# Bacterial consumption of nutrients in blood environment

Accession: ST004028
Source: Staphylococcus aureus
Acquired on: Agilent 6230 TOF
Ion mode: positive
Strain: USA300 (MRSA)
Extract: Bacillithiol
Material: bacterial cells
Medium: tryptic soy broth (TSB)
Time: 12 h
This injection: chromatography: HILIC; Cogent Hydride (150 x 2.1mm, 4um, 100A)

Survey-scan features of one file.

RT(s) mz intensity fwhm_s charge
763 341.119 3.0e4 7 1
763 126.103 2.9e4 5 -
763 178.138 1.6e4 6 -
763 543.156 1.1e4 12 -
763 272.205 8.9e3 19 -
763 952.392 6.1e3 218 -
763 334.227 6.0e3 12 -
764 186.164 3.2e4 5 -
764 201.177 1.7e4 4 -
764 310.209 1.3e4 44 -
764 765.352 8.9e3 7 1
764 242.193 8.4e3 22 -
764 132.106 7.5e3 9 -
764 626.327 7.3e3 5 -
764 351.065 6.2e3 9 -
764 793.343 6.0e3 9 -
765 115.114 1.6e4 10 -
765 322.193 1.4e4 27 -
765 323.213 1.3e4 7 -
765 424.265 1.0e4 5 -
765 364.339 9.5e3 5 -
765 446.247 7.6e3 5 -
765 270.222 7.5e3 4 -
765 286.218 5.5e3 11 -
766 244.173 3.5e4 5 -
766 556.285 1.4e4 7 -
766 857.374 8.3e3 4 -
767 159.116 3.2e4 5 -
767 317.225 2.8e4 5 1
767 809.374 1.4e4 6 -
767 485.364 1.3e4 7 1
767 372.267 9.6e3 4 -
767 316.241 6.6e3 4 -
768 175.149 2.3e4 4 -
768 600.310 2.1e4 5 -
768 430.251 9.7e3 58 -
768 314.240 7.8e3 7 -
768 603.345 7.7e3 17 -
768 350.332 7.7e3 6 -
768 573.309 6.7e3 11 -
769 128.072 2.3e4 28 -
769 275.221 6.6e3 4 -
769 227.191 6.0e3 13 -
770 220.207 3.7e4 6 -
770 131.572 1.2e4 14 -
770 364.247 6.9e3 8 -
770 91.048 6.7e3 12 -
771 58.065 4.3e4 5 -
771 94.601 3.7e4 6 -
771 114.612 3.5e4 5 -
771 168.149 1.6e4 6 -
771 115.120 1.5e4 17 -
771 78.578 1.3e4 4 -
771 99.089 1.3e4 5 -
771 203.196 1.0e4 4 -
771 406.257 8.1e3 7 -
772 365.178 6.6e3 8 -
773 85.586 4.2e4 5 -
773 83.048 9.9e3 6 -
773 144.123 6.5e3 10 -
774 434.283 2.9e4 4 -
774 113.108 2.5e4 10 -
774 301.265 2.3e4 6 -
774 617.334 1.8e4 8 1
774 71.571 1.7e4 5 -
774 310.224 1.3e4 6 -
774 599.324 1.3e4 5 -
774 835.394 1.2e4 5 -
774 132.136 1.0e4 17 -
774 288.252 7.5e3 10 -
774 358.252 6.3e3 5 -
775 241.208 2.1e4 6 -
775 625.345 8.4e3 23 -
775 316.241 8.2e3 4 -
775 447.279 6.4e3 11 -
775 242.202 6.3e3 4 -
776 273.236 3.7e4 4 -
776 195.164 3.3e4 6 -
776 244.218 1.7e4 4 -
776 381.264 1.7e4 5 -
776 206.170 1.4e4 7 -
776 389.275 1.2e4 5 -
776 479.303 1.0e4 5 -
776 465.289 8.7e3 5 -
776 556.401 7.9e3 8 -
776 309.280 7.0e3 10 -
776 169.146 6.9e3 4 -
777 407.285 4.8e4 5 -
777 425.295 3.7e4 9 1
777 643.349 3.7e4 6 1
777 287.250 2.2e4 8 -
777 232.218 1.4e4 5 -
777 204.148 1.0e4 4 -
777 249.177 9.8e3 4 -
777 295.220 9.6e3 30 -
777 144.125 7.0e3 19 -
777 659.347 6.1e3 12 -
777 209.082 6.0e3 8 -
777 660.357 5.7e3 11 -
777 653.343 5.6e3 9 -
